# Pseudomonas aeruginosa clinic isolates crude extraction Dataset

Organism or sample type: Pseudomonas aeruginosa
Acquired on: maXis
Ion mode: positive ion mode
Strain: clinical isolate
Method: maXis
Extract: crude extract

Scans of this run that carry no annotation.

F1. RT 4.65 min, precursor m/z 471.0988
97.9878, 107 / 148.0706, 107 / 155.1183, 126 / 160.0999, 112 / 213.1608, 111 / 223.0805, 106 / 228.1354, 181 / 244.1250, 112 / 244.1656, 377 / 244.2208, 119 / 247.0416, 999 / 248.0469, 163 / 249.0657, 117 / 249.1128, 107 / 260.9120, 122 / 261.1595, 107 / 265.0472, 106 / 273.0944, 117 / 274.0139, 132 / 284.9366, 122 / 299.9046, 106 / 300.9492, 104 / 320.9886, 134 / 321.2005, 124 / 325.0568, 149 / 350.2346, 107 / 360.8596, 106 / 376.1624, 106 / 376.8533, 107 / 378.1518, 176 / 385.3764, 153 / 392.8194, 158 / 409.1683, 184 / 430.8283, 132 / 440.0925, 116 / 461.0067, 114

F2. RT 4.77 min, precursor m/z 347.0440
71.9518, 142 / 94.0614, 219 / 119.0490, 156 / 128.0479, 138 / 134.0589, 161 / 135.0741, 135 / 146.0157, 147 / 146.0589, 170 / 162.0487, 140 / 172.0740, 191 / 174.0785, 175 / 178.0743, 138 / 181.0461, 149 / 181.0782, 135 / 184.0726, 161 / 190.0278, 999 / 191.0324, 250 / 192.0317, 156 / 196.0678, 135 / 205.0417, 175 / 211.0293, 133 / 212.0529, 149 / 247.0841, 159 / 250.9716, 154 / 255.0434, 152 / 256.0546, 145 / 260.1287, 138 / 269.9137, 145 / 284.8627, 156 / 286.1770, 133 / 304.9408, 173 / 312.2012, 159 / 314.6591, 159 / 320.8817, 173 / 330.2050, 177 / 337.1635, 138

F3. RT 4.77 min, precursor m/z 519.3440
244.1646, 40 / 251.1445, 87 / 258.1435, 124 / 260.1600, 999 / 261.1620, 224 / 501.3376, 53 / 519.3443, 201

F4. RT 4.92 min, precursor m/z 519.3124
258.1432, 157 / 259.1472, 71 / 260.1593, 999 / 261.1622, 203

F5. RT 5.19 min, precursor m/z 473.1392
100.0871, 107 / 106.0475, 100 / 116.0622, 97 / 175.0797, 104 / 202.9536, 99 / 203.0160, 114 / 205.0188, 152 / 237.0810, 105 / 242.1427, 97 / 244.1668, 157 / 260.0357, 100 / 266.1429, 105 / 273.0961, 99 / 274.9927, 110 / 297.1656, 114 / 309.1231, 100 / 311.8885, 117 / 312.9503, 105 / 322.8710, 105 / 329.1199, 119 / 329.2481, 105 / 344.1823, 107 / 354.1428, 104 / 366.0965, 102 / 388.0910, 117 / 409.1689, 579 / 410.1657, 274 / 416.8488, 107 / 417.0779, 152 / 422.1776, 102 / 428.7995, 109 / 429.2732, 105 / 433.1848, 102 / 454.0337, 114 / 457.1541, 109 / 473.1390, 999

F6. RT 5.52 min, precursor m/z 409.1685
97.1010, 98 / 98.0893, 108 / 124.1106, 92 / 153.0690, 101 / 157.0192, 96 / 159.0647, 96 / 162.8095, 104 / 171.0709, 96 / 189.0629, 98 / 196.9126, 120 / 201.1131, 92 / 206.9143, 98 / 221.1832, 93 / 232.9342, 125 / 261.0149, 98 / 261.1628, 96 / 267.0912, 105 / 274.1384, 191 / 286.1762, 113 / 290.0572, 116 / 290.8949, 125 / 311.1197, 96 / 314.8519, 125 / 321.2062, 552 / 322.2071, 148 / 323.1768, 105 / 334.8499, 131 / 339.2165, 307 / 340.2155, 232 / 350.8676, 134 / 352.8694, 105 / 357.2280, 334 / 370.8786, 180 / 374.1938, 95 / 406.8264, 105 / 409.1678, 999

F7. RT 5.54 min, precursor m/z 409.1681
60.9611, 84 / 175.1192, 82 / 175.8886, 84 / 176.0666, 338 / 187.9078, 110 / 195.9147, 88 / 196.0344, 80 / 200.0764, 82 / 201.0765, 98 / 233.9279, 90 / 240.9216, 88 / 255.0466, 80 / 260.2571, 90 / 274.1401, 198 / 274.8970, 82 / 277.0878, 85 / 277.9183, 81 / 281.0419, 90 / 285.1314, 84 / 286.1714, 92 / 290.0460, 85 / 292.9062, 90 / 311.8850, 92 / 321.2039, 302 / 329.1831, 94 / 331.2108, 80 / 332.8626, 127 / 333.1176, 81 / 337.9743, 89 / 339.2133, 703 / 353.8659, 101 / 357.2282, 103 / 370.8752, 84 / 391.1939, 139 / 392.2242, 85 / 409.1685, 999

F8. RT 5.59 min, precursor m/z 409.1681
125.1364, 100 / 148.0827, 92 / 173.0617, 117 / 184.0452, 95 / 201.0806, 94 / 212.0385, 97 / 223.9309, 118 / 260.8061, 94 / 272.1502, 132 / 274.8923, 163 / 288.1926, 118 / 291.0461, 100 / 299.2402, 91 / 316.8485, 141 / 318.8896, 98 / 321.0421, 98 / 321.2008, 418 / 322.2075, 145 / 329.8655, 117 / 329.8944, 91 / 332.8584, 132 / 339.2152, 480 / 340.2146, 151 / 341.2259, 89 / 342.3545, 98 / 350.8694, 134 / 357.2274, 298 / 359.2323, 91 / 368.8903, 175 / 368.9411, 89 / 370.8794, 227 / 373.1840, 123 / 377.8308, 98 / 379.1553, 94 / 396.4821, 94 / 409.1674, 999

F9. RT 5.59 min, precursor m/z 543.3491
258.1812, 144 / 270.1801, 457 / 271.1843, 129 / 274.1755, 356 / 275.1750, 70 / 286.1750, 999 / 287.1782, 188

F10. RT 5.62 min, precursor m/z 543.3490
270.1806, 934 / 271.1833, 277 / 274.1751, 999 / 275.1771, 124 / 286.1746, 598 / 287.1788, 82

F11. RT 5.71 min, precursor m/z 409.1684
105.9410, 65 / 125.0919, 62 / 132.0399, 65 / 134.0750, 79 / 145.8523, 80 / 154.0179, 65 / 187.9050, 69 / 213.9864, 73 / 219.0938, 68 / 235.0426, 63 / 242.7280, 67 / 245.0920, 66 / 256.1628, 63 / 283.1298, 65 / 300.9216, 73 / 307.1853, 67 / 307.2167, 73 / 309.1313, 69 / 311.1947, 69 / 321.2038, 255 / 322.0729, 78 / 323.2120, 66 / 332.8671, 77 / 334.8624, 71 / 339.2133, 396 / 339.3543, 70 / 340.2238, 93 / 349.8848, 69 / 352.8701, 90 / 357.2224, 130 / 358.2263, 74 / 370.8750, 65 / 388.8899, 67 / 398.4331, 65 / 406.8088, 74 / 409.1678, 999

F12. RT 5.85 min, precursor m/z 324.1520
92.1119, 134 / 97.1029, 157 / 108.8577, 162 / 119.0967, 157 / 121.0241, 235 / 144.0539, 150 / 146.0240, 139 / 156.0810, 148 / 167.1137, 136 / 171.0137, 155 / 172.0447, 153 / 172.0740, 143 / 178.0322, 247 / 179.0311, 143 / 183.0631, 169 / 190.0363, 247 / 195.0748, 176 / 196.0744, 261 / 198.0559, 179 / 198.9966, 150 / 199.0192, 999 / 199.0605, 247 / 200.0253, 200 / 202.0168, 141 / 212.0704, 167 / 214.0806, 221 / 215.9872, 179 / 218.9806, 139 / 226.0821, 139 / 228.1324, 155 / 239.9316, 139 / 251.1009, 143 / 285.1112, 169 / 290.8931, 141 / 296.0078, 146 / 324.1538, 150

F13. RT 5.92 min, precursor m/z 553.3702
270.1811, 999 / 271.1836, 88 / 272.1965, 326 / 273.2005, 47 / 283.1761, 47 / 284.1962, 593 / 285.2000, 98 / 286.1735, 61 / 288.1904, 400

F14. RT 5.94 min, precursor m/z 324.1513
90.9378, 104 / 97.0931, 92 / 132.0445, 96 / 172.0791, 97 / 173.0564, 83 / 192.0695, 92 / 194.0344, 92 / 197.2254, 84 / 199.0203, 999 / 199.0592, 102 / 200.0239, 96 / 200.0674, 102 / 200.1074, 79 / 201.0229, 89 / 209.0743, 84 / 214.0812, 110 / 215.9882, 94 / 218.8554, 88 / 224.0947, 94 / 230.0169, 83 / 233.1558, 81 / 236.0207, 118 / 241.0513, 86 / 246.8920, 86 / 259.1768, 91 / 260.9924, 86 / 278.9218, 89 / 282.9023, 112 / 286.1668, 97 / 287.0827, 101 / 291.0054, 96 / 291.8917, 88 / 305.0451, 91 / 309.9105, 84 / 321.2033, 83 / 324.1520, 96

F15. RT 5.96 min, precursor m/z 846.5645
112.8533, 41 / 270.1774, 220 / 271.1874, 75 / 272.1948, 401 / 273.1964, 59 / 288.1903, 999 / 289.1942, 250 / 310.1773, 54 / 693.7872, 41

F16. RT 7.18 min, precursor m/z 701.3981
101.9402, 67 / 114.0184, 56 / 130.0567, 56 / 133.0842, 69 / 138.1498, 56 / 144.0706, 63 / 217.1111, 59 / 239.0790, 56 / 283.9806, 55 / 293.1164, 86 / 314.1443, 65 / 315.1019, 145 / 321.3559, 73 / 333.1067, 64 / 340.0656, 65 / 380.1504, 57 / 386.6544, 61 / 394.1252, 58 / 409.2251, 62 / 409.2823, 168 / 410.2891, 91 / 459.1893, 59 / 503.2411, 140 / 504.2442, 67 / 522.7486, 67 / 531.2675, 100 / 531.7689, 74 / 550.7968, 84 / 555.3396, 96 / 556.3414, 71 / 587.5878, 62 / 587.8964, 56 / 638.0773, 61 / 698.6367, 62 / 699.3880, 99 / 701.3964, 999

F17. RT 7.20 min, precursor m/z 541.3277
187.0568, 104 / 197.1053, 92 / 211.1249, 191 / 225.1401, 213 / 258.1444, 216 / 260.1592, 165 / 270.1792, 71 / 284.1589, 123 / 285.1636, 77 / 286.1729, 156 / 287.1756, 71 / 292.9053, 55 / 319.1440, 54 / 339.2188, 60 / 357.1787, 312 / 358.1830, 121 / 371.1948, 126 / 372.2061, 66 / 382.2630, 60 / 386.4685, 82 / 395.2661, 366 / 396.2754, 68 / 397.1854, 55 / 399.1968, 135 / 407.3021, 88 / 411.2003, 258 / 412.1985, 106 / 413.2002, 57 / 413.2289, 64 / 425.2161, 93 / 453.2484, 57 / 454.2556, 67 / 522.3212, 55 / 523.3189, 248 / 539.3542, 104 / 541.3261, 999

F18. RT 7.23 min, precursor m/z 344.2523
77.9904, 27 / 118.9449, 26 / 123.0801, 25 / 144.0443, 27 / 145.0990, 31 / 146.0571, 32 / 158.0568, 85 / 159.0635, 339 / 160.0694, 49 / 162.0506, 125 / 163.0562, 25 / 172.0711, 167 / 173.0799, 57 / 174.0508, 57 / 174.0824, 39 / 175.0591, 94 / 176.0623, 80 / 180.8615, 27 / 185.0477, 24 / 186.0856, 79 / 188.0659, 161 / 189.0749, 62 / 200.0990, 51 / 202.0858, 47 / 202.8715, 24 / 203.1067, 27 / 210.8873, 25 / 214.1190, 26 / 220.0340, 27 / 242.0777, 28 / 310.3799, 32 / 326.2510, 81 / 327.2456, 30 / 328.0906, 25 / 342.2369, 405 / 344.2525, 999

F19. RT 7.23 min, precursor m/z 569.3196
110.9722, 66 / 168.8383, 60 / 211.0543, 84 / 211.1255, 200 / 212.0585, 76 / 229.0612, 156 / 241.9354, 64 / 242.1427, 58 / 244.1583, 60 / 268.1629, 92 / 272.1977, 59 / 276.1616, 60 / 284.1560, 107 / 286.1753, 210 / 288.1898, 255 / 289.1287, 60 / 292.9802, 72 / 300.1854, 81 / 301.2185, 63 / 302.1698, 110 / 308.2076, 57 / 312.1878, 57 / 314.2076, 123 / 317.1268, 57 / 340.2196, 78 / 381.2541, 241 / 382.2599, 130 / 399.1914, 561 / 400.1985, 115 / 441.2492, 58 / 514.0445, 65 / 531.0994, 59 / 551.3173, 97 / 553.3242, 76 / 554.3383, 72 / 569.3206, 999

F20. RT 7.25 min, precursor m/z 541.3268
199.0930, 100 / 211.1249, 311 / 225.1425, 178 / 244.1641, 95 / 251.9842, 80 / 256.1320, 116 / 258.1450, 103 / 260.1610, 94 / 270.1830, 108 / 270.2664, 115 / 284.1579, 183 / 287.1787, 113 / 288.9867, 79 / 313.0891, 93 / 313.2284, 82 / 320.9673, 81 / 328.2235, 86 / 350.1305, 94 / 353.8323, 79 / 357.1783, 156 / 358.1829, 182 / 369.3883, 88 / 371.1986, 212 / 376.1625, 76 / 383.1696, 111 / 395.1747, 86 / 395.2686, 443 / 395.4729, 197 / 396.2721, 160 / 413.2115, 94 / 417.2055, 82 / 508.3197, 115 / 523.3170, 215 / 538.3444, 235 / 539.3506, 392 / 541.3282, 999

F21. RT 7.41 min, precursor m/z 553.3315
196.9099, 64 / 237.1392, 100 / 242.1515, 67 / 258.1454, 102 / 260.1606, 73 / 268.1613, 94 / 270.1813, 103 / 284.1549, 72 / 286.1699, 62 / 296.1564, 126 / 313.0927, 436 / 314.0934, 87 / 327.1017, 92 / 340.1206, 80 / 378.2680, 81 / 383.1680, 75 / 383.1985, 199 / 407.2697, 187 / 408.2722, 113 / 411.1995, 120 / 412.2090, 71 / 413.2115, 80 / 423.1944, 163 / 425.2085, 97 / 429.2512, 71 / 437.2118, 183 / 438.2212, 189 / 439.2279, 120 / 452.2332, 84 / 465.2550, 133 / 535.3223, 702 / 536.3224, 169 / 537.3353, 692 / 538.3470, 215 / 551.3470, 89 / 553.3301, 999

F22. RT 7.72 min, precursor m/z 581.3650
133.0855, 100 / 169.0917, 100 / 187.0907, 100 / 230.0864, 116 / 234.9025, 123 / 244.1712, 107 / 254.1929, 103 / 256.1342, 98 / 269.0028, 129 / 277.1873, 105 / 283.1533, 107 / 286.1716, 426 / 287.1715, 237 / 288.1868, 208 / 296.1929, 111 / 298.1711, 102 / 300.1768, 137 / 312.1767, 102 / 313.0925, 98 / 323.1054, 98 / 327.0934, 98 / 341.1103, 103 / 353.2601, 105 / 410.2195, 113 / 411.1971, 350 / 412.2002, 190 / 424.2523, 111 / 435.3123, 182 / 439.2250, 157 / 450.2907, 103 / 494.2564, 100 / 563.3591, 192 / 564.3679, 208 / 565.3731, 207 / 579.3419, 208 / 581.3624, 999

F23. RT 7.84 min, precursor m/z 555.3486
98.9699, 88 / 129.0515, 89 / 161.1360, 108 / 171.0627, 268 / 197.0769, 88 / 220.8077, 91 / 224.1453, 102 / 238.8669, 91 / 242.1500, 200 / 244.1629, 218 / 260.1609, 184 / 266.1490, 92 / 269.1725, 238 / 270.1423, 92 / 270.1789, 344 / 272.1967, 116 / 284.1637, 112 / 286.1779, 158 / 288.1938, 121 / 298.2118, 89 / 311.7341, 95 / 313.1985, 119 / 353.2938, 96 / 357.1789, 87 / 387.2121, 91 / 413.2119, 122 / 413.2425, 114 / 414.2203, 123 / 513.3909, 89 / 521.3155, 167 / 537.3380, 999 / 538.3414, 505 / 539.3499, 475 / 540.3553, 102 / 553.3369, 335 / 555.3545, 234

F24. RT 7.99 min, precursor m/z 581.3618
239.1542, 96 / 270.1782, 57 / 286.1749, 64 / 288.1927, 70 / 296.1996, 53 / 297.2034, 56 / 298.2054, 59 / 312.1873, 45 / 326.2307, 51 / 385.2119, 152 / 386.2115, 42 / 425.2168, 44 / 435.2985, 152 / 436.3020, 53 / 437.2038, 42 / 439.2343, 100 / 547.3296, 45 / 562.4138, 43 / 563.3538, 999 / 564.3597, 301 / 565.3656, 84 / 566.3753, 45 / 579.3746, 45 / 581.3556, 504

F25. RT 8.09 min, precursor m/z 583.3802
158.0578, 141 / 188.1533, 175 / 236.9464, 149 / 245.0640, 141 / 260.1609, 240 / 286.1748, 232 / 287.1950, 149 / 289.1964, 149 / 294.1662, 156 / 298.1711, 146 / 300.2264, 153 / 301.0890, 189 / 306.2518, 156 / 313.0883, 163 / 352.0723, 201 / 385.9898, 144 / 399.8678, 158 / 402.6848, 144 / 403.6833, 156 / 411.2025, 568 / 412.2075, 300 / 413.2207, 204 / 439.2282, 453 / 440.2353, 364 / 441.2409, 218 / 467.2781, 146 / 500.3865, 151 / 563.3555, 326 / 564.3541, 204 / 565.3742, 829 / 566.3746, 896 / 567.3805, 273 / 580.3759, 192 / 581.3550, 376 / 581.4118, 172 / 583.3779, 999

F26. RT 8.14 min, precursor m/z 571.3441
100.9786, 124 / 175.0596, 271 / 186.0520, 161 / 196.0743, 271 / 228.1535, 124 / 260.1551, 273 / 266.1483, 561 / 267.1488, 152 / 270.1829, 174 / 271.1793, 188 / 284.1624, 239 / 285.1622, 209 / 286.1773, 657 / 287.1768, 151 / 299.0751, 124 / 300.8734, 124 / 314.2095, 239 / 329.1327, 131 / 340.1134, 159 / 352.1133, 197 / 360.1535, 144 / 399.1959, 166 / 411.1989, 264 / 423.2008, 195 / 424.2101, 202 / 427.1971, 124 / 438.2086, 211 / 450.2316, 268 / 465.2474, 142 / 535.3237, 999 / 536.3303, 733 / 551.3547, 124 / 553.3326, 315 / 554.3391, 181 / 568.3483, 163 / 569.3314, 159

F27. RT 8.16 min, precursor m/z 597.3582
180.0252, 78 / 211.0523, 230 / 211.1251, 79 / 229.0667, 121 / 229.1557, 95 / 230.1528, 112 / 238.0867, 78 / 286.1807, 115 / 296.1790, 81 / 313.0899, 126 / 331.2109, 78 / 346.3964, 81 / 350.2496, 81 / 399.1981, 201 / 409.2850, 144 / 411.2018, 109 / 413.2102, 84 / 423.1950, 109 / 424.2049, 189 / 427.1862, 246 / 440.2030, 101 / 442.0477, 80 / 455.2266, 259 / 463.2353, 94 / 491.2607, 185 / 492.2639, 144 / 530.6091, 81 / 534.3038, 95 / 553.3439, 95 / 562.3342, 120 / 577.4156, 105 / 579.3483, 377 / 580.3527, 236 / 581.3532, 160 / 595.3781, 105 / 597.3532, 999

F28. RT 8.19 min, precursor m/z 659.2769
125.0942, 142 / 129.0493, 117 / 174.0496, 159 / 251.9432, 139 / 302.6701, 151 / 312.8800, 186 / 316.2101, 147 / 328.1771, 137 / 335.0081, 127 / 343.0172, 151 / 344.0164, 134 / 345.0354, 134 / 349.2787, 125 / 365.1648, 139 / 383.1619, 161 / 388.7341, 173 / 409.4263, 134 / 411.2959, 137 / 416.1792, 147 / 426.9482, 205 / 497.3345, 154 / 512.7961, 122 / 525.7818, 147 / 526.7491, 132 / 532.2506, 144 / 560.7565, 127 / 575.7297, 127 / 588.7215, 139 / 598.7442, 134 / 608.8761, 132 / 611.0966, 134 / 622.9146, 159 / 639.2760, 137 / 656.4614, 125 / 657.2974, 132 / 659.2739, 999

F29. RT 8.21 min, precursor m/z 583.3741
163.8667, 83 / 172.0710, 150 / 174.0522, 82 / 190.0351, 89 / 206.1683, 80 / 211.1214, 113 / 238.9099, 89 / 239.1566, 350 / 251.1356, 80 / 267.1888, 142 / 286.1788, 94 / 288.1890, 155 / 296.1876, 84 / 298.2129, 98 / 300.2527, 75 / 306.0430, 78 / 313.0922, 88 / 370.2758, 84 / 385.2131, 322 / 406.3292, 77 / 407.2117, 82 / 413.2547, 126 / 437.3181, 227 / 438.3162, 183 / 439.2335, 175 / 448.3218, 78 / 526.8130, 78 / 551.3134, 122 / 563.3563, 82 / 563.3708, 166 / 565.3717, 153 / 567.3480, 109 / 568.3464, 140 / 579.2955, 79 / 581.3621, 98 / 583.3706, 999

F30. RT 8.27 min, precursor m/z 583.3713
95.0830, 72 / 157.0367, 95 / 185.0071, 91 / 239.1574, 201 / 244.1650, 68 / 270.1783, 145 / 286.1759, 277 / 287.0086, 73 / 288.1962, 100 / 296.1958, 77 / 298.2139, 141 / 299.2093, 119 / 300.2320, 69 / 304.1889, 74 / 327.1760, 70 / 337.1704, 72 / 377.9933, 72 / 385.2146, 380 / 386.2081, 103 / 389.6994, 82 / 398.8463, 69 / 399.1959, 70 / 411.8124, 70 / 413.2406, 90 / 429.9743, 82 / 437.3116, 202 / 438.3142, 97 / 482.7955, 92 / 542.3615, 82 / 549.3386, 70 / 551.3619, 86 / 563.3566, 309 / 564.3611, 194 / 565.3657, 165 / 567.3487, 204 / 583.3688, 999

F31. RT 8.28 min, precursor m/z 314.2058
89.0228, 80 / 93.9267, 100 / 120.0647, 85 / 131.0112, 82 / 135.0279, 82 / 143.0673, 80 / 146.0568, 244 / 149.0671, 85 / 158.8859, 86 / 159.0628, 165 / 160.0722, 86 / 170.8161, 100 / 171.0961, 80 / 172.0636, 80 / 174.0500, 214 / 175.0585, 864 / 176.0647, 125 / 183.0697, 87 / 184.0755, 97 / 186.0491, 250 / 186.7807, 93 / 188.0697, 144 / 189.0686, 193 / 197.1193, 83 / 201.0721, 87 / 202.0790, 144 / 203.0869, 93 / 204.0859, 86 / 212.1088, 108 / 213.0709, 139 / 251.9495, 83 / 255.8828, 86 / 264.1090, 96 / 296.2001, 87 / 312.1956, 196 / 314.2036, 999

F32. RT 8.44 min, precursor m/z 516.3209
104.9749, 130 / 112.0261, 137 / 121.0343, 128 / 127.9197, 146 / 133.9921, 123 / 164.1113, 141 / 175.0640, 141 / 183.1451, 141 / 191.0620, 132 / 217.0730, 148 / 220.1344, 245 / 230.1090, 123 / 244.1619, 132 / 245.1562, 148 / 248.1251, 849 / 250.1311, 121 / 259.1472, 168 / 260.1581, 121 / 266.1330, 566 / 288.1859, 144 / 342.2541, 130 / 344.1799, 254 / 352.0536, 146 / 352.1731, 123 / 359.2364, 130 / 378.2996, 123 / 378.7749, 130 / 391.1142, 144 / 393.6634, 146 / 400.2310, 173 / 404.1996, 260 / 409.0038, 144 / 446.3866, 135 / 456.2952, 283 / 504.2650, 123 / 516.3190, 999

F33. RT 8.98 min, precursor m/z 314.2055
121.0540, 133 / 128.8776, 107 / 131.8435, 130 / 133.0452, 135 / 142.9103, 145 / 144.0396, 105 / 146.0595, 212 / 154.0574, 105 / 158.0603, 107 / 159.0659, 103 / 159.9968, 128 / 160.0370, 122 / 160.0684, 122 / 163.0479, 114 / 172.0714, 111 / 174.0505, 282 / 174.0863, 116 / 175.0605, 999 / 176.0628, 229 / 186.0493, 103 / 188.0674, 118 / 189.0736, 97 / 200.0962, 111 / 201.0719, 109 / 210.0885, 103 / 212.0646, 101 / 212.1139, 105 / 216.0996, 135 / 235.0946, 105 / 240.1382, 111 / 245.1294, 109 / 270.1361, 126 / 286.1770, 126 / 294.9890, 137 / 300.0873, 124 / 314.2021, 917

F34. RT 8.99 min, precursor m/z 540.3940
108.9574, 66 / 146.0542, 70 / 180.0466, 93 / 193.1185, 69 / 246.1457, 71 / 252.8723, 85 / 254.3103, 65 / 256.1288, 69 / 257.1412, 83 / 258.1441, 285 / 259.1737, 87 / 260.1592, 329 / 261.1651, 100 / 269.0975, 66 / 273.1245, 79 / 286.0963, 71 / 286.1750, 999 / 287.1772, 343 / 288.1905, 467 / 289.1906, 110 / 300.1410, 64 / 301.1391, 69 / 302.8778, 73 / 341.2184, 92 / 350.9908, 71 / 359.0559, 64 / 370.2413, 64 / 395.4612, 66 / 413.0242, 69 / 415.2059, 64 / 500.4533, 66 / 519.7334, 73 / 537.3076, 66 / 537.3442, 121 / 538.3446, 76 / 540.3935, 171

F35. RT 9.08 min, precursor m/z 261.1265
87.1152, 149 / 112.0834, 116 / 136.0120, 160 / 141.9916, 124 / 143.0673, 127 / 144.0396, 146 / 144.1685, 127 / 146.0518, 124 / 147.0642, 246 / 148.0683, 179 / 152.9485, 119 / 155.9492, 116 / 159.0654, 301 / 162.1956, 132 / 163.1495, 218 / 175.0603, 999 / 176.0643, 268 / 176.1895, 138 / 186.0855, 149 / 188.0650, 290 / 189.0685, 146 / 189.1122, 135 / 202.0791, 127 / 208.0690, 121 / 215.1081, 135 / 216.0953, 144 / 223.1845, 188 / 245.1117, 171 / 248.1282, 149 / 261.1269, 232

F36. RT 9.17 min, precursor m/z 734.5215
101.0585, 94 / 172.0010, 101 / 184.0749, 139 / 195.0304, 113 / 239.2368, 97 / 262.9144, 104 / 264.9340, 134 / 359.0333, 95 / 364.3329, 95 / 397.2669, 92 / 398.2507, 88 / 409.1568, 88 / 410.8201, 104 / 415.8628, 94 / 426.2622, 122 / 437.2723, 95 / 463.1918, 88 / 478.2784, 90 / 478.3132, 95 / 486.2850, 90 / 494.2786, 106 / 509.4022, 249 / 520.1597, 111 / 551.8244, 125 / 559.7632, 90 / 575.4941, 999 / 576.3217, 92 / 576.4960, 572 / 577.5543, 95 / 582.7332, 148 / 592.4846, 101 / 603.4111, 97 / 724.5712, 92 / 731.3814, 111 / 732.4360, 106 / 732.5142, 155

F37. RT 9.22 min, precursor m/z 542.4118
72.9065, 121 / 96.9384, 140 / 109.0971, 169 / 150.8354, 154 / 172.0741, 121 / 198.9864, 121 / 200.0343, 150 / 239.0914, 150 / 254.7228, 140 / 259.1705, 123 / 260.1607, 526 / 261.1623, 326 / 262.8080, 152 / 265.1412, 150 / 266.1852, 125 / 275.2336, 135 / 276.1473, 323 / 286.1712, 647 / 287.1792, 133 / 288.1899, 999 / 289.1925, 258 / 291.1765, 147 / 291.2702, 125 / 292.1904, 130 / 324.8526, 123 / 340.2194, 135 / 344.1972, 135 / 358.2385, 133 / 415.1897, 123 / 417.2268, 224 / 472.8131, 176 / 522.1849, 133 / 527.4844, 140 / 539.2947, 154 / 539.4345, 140 / 540.3959, 169

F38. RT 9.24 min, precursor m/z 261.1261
53.0385, 95 / 83.9732, 120 / 118.9709, 66 / 131.1729, 86 / 132.0422, 102 / 146.0555, 105 / 147.0653, 291 / 148.0392, 78 / 148.0689, 95 / 149.0210, 66 / 152.1746, 121 / 154.0624, 77 / 159.0638, 103 / 162.0544, 96 / 172.0723, 175 / 173.0800, 68 / 175.0595, 999 / 175.0956, 111 / 176.0634, 195 / 177.0645, 91 / 184.0695, 109 / 187.0514, 66 / 188.0662, 507 / 189.0735, 121 / 200.1018, 95 / 200.9102, 73 / 201.0455, 102 / 202.0791, 73 / 222.1368, 82 / 241.9076, 102 / 245.1108, 68 / 247.1078, 91 / 247.1297, 80 / 248.1287, 77 / 259.1481, 100 / 261.1263, 80

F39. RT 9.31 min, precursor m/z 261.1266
45.9067, 123 / 56.9902, 104 / 72.9830, 97 / 88.9928, 136 / 91.8716, 166 / 92.9346, 113 / 130.0658, 213 / 134.0566, 127 / 135.0996, 99 / 143.0030, 127 / 146.0542, 141 / 147.0672, 278 / 148.0707, 118 / 159.0622, 113 / 163.0581, 104 / 172.0740, 116 / 173.0774, 123 / 175.0596, 999 / 176.0736, 153 / 182.8357, 116 / 187.0531, 118 / 188.0672, 562 / 188.1342, 132 / 189.0770, 97 / 190.0762, 95 / 191.0950, 157 / 206.9287, 141 / 207.0489, 116 / 218.0911, 99 / 220.0960, 148 / 231.1164, 99 / 233.0921, 153 / 245.1108, 127 / 248.0937, 97 / 258.1437, 143 / 261.1227, 483

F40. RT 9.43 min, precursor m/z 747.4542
107.9651, 136 / 186.0475, 91 / 199.0958, 88 / 203.0841, 97 / 257.0551, 91 / 276.9158, 107 / 290.8834, 79 / 292.0991, 95 / 305.2641, 120 / 371.2333, 79 / 374.1525, 114 / 412.2768, 107 / 431.8820, 109 / 443.1566, 107 / 465.2789, 95 / 466.8720, 107 / 476.7962, 91 / 477.2306, 122 / 503.7738, 104 / 510.4028, 93 / 578.7882, 86 / 590.4941, 84 / 593.7563, 89 / 606.4981, 93 / 620.8215, 80 / 623.7042, 91 / 677.4341, 82 / 686.7379, 84 / 693.8188, 84 / 742.7737, 79 / 744.8423, 107 / 745.1790, 120 / 745.4490, 105 / 745.4850, 111 / 745.5485, 91 / 747.4556, 999
